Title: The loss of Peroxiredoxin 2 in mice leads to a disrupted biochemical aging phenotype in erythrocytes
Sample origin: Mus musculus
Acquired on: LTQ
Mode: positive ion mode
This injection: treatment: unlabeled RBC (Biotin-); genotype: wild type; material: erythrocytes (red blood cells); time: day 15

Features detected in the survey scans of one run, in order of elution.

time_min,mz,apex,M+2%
6.05,757.7,3.6e4,-
6.05,851.8,1.8e4,-
6.05,689.4,1.6e4,-
6.05,448.1,1.4e4,-
6.05,846.4,1.1e4,-
6.05,561.5,1.0e4,-
6.05,364.5,5.3e4,-
6.05,130.2,4.4e4,-
6.05,721.5,4.2e4,-
6.05,673.0,1.9e4,-
6.05,702.4,1.9e4,-
6.05,380.5,1.6e4,-
6.05,850.4,1.4e4,-
6.05,893.2,1.1e4,-
6.05,596.5,1.0e4,-
6.05,586.4,9.8e3,-
6.05,505.6,9.4e3,-
6.05,254.1,8.4e3,-
6.05,664.5,7.1e3,-
6.06,489.3,1.7e4,-
6.06,172.2,1.6e4,-
6.06,848.5,1.6e4,-
6.06,923.7,8.5e3,-
6.06,691.4,7.4e3,-
6.07,133.1,2.9e4,-
6.07,781.4,1.8e4,-
6.07,760.4,1.3e4,-
6.07,134.2,1.2e4,-
6.07,159.2,1.2e4,-
6.07,837.3,1.1e4,-
6.07,860.5,1.1e4,-
6.07,331.4,9.2e3,-
6.07,315.3,7.2e3,-
6.07,883.7,6.5e3,-
6.08,826.9,3.7e4,-
6.08,776.3,2.9e4,-
6.08,866.9,2.1e4,-
6.08,437.2,2.0e4,-
6.08,436.2,1.9e4,-
6.08,148.3,1.8e4,-
6.08,527.4,1.6e4,-
6.08,141.1,9.8e3,-
6.08,457.2,6.8e3,-
6.08,752.3,5.1e4,-
6.08,129.1,4.3e4,-
6.08,435.6,3.5e4,-
6.08,791.6,3.2e4,-
6.08,672.4,2.4e4,-
6.08,723.5,1.8e4,-
6.08,348.2,1.4e4,-
6.08,863.8,1.1e4,-
6.09,701.3,2.9e4,-
6.09,839.0,2.8e4,-
6.09,717.6,2.8e4,-
6.09,843.8,2.3e4,-
6.09,733.5,2.1e4,-
6.09,327.5,1.8e4,-
6.09,578.4,1.8e4,-
6.09,855.6,1.8e4,-
6.09,444.2,1.6e4,-
6.09,616.6,1.2e4,-
6.09,281.1,1.2e4,-
6.09,219.2,8.9e3,-
6.10,467.9,5.6e4,-
6.10,738.2,4.8e4,-
6.10,362.2,4.0e4,-
6.10,435.2,3.4e4,-
6.10,747.5,2.6e4,-
6.10,770.3,2.5e4,-
6.10,304.3,2.3e4,-
6.10,529.3,2.0e4,-
6.10,647.2,2.0e4,-
6.10,572.4,2.0e4,-
6.10,542.3,1.9e4,-
6.10,499.3,1.4e4,-
6.10,319.4,1.4e4,-
6.10,984.6,1.3e4,-
6.10,628.9,1.2e4,-
6.10,690.1,1.1e4,-
6.10,587.5,1.1e4,-
6.10,260.2,9.2e3,-
6.10,639.1,8.2e3,-
6.10,879.6,8.1e3,-
6.10,131.2,7.4e3,-
6.10,425.2,5.4e4,-
6.10,820.8,5.2e4,-
6.10,843.3,3.7e4,-
6.10,849.9,3.3e4,-
6.10,405.1,2.6e4,-
6.10,777.4,2.5e4,-
6.10,703.6,2.5e4,-
6.10,798.4,2.3e4,-
6.10,890.4,2.0e4,-
6.10,851.3,1.9e4,-
6.10,346.3,1.9e4,-
6.10,841.5,1.8e4,-
6.10,429.2,1.7e4,-
6.10,845.9,1.7e4,-
6.10,695.8,1.4e4,-
6.10,476.4,1.3e4,-
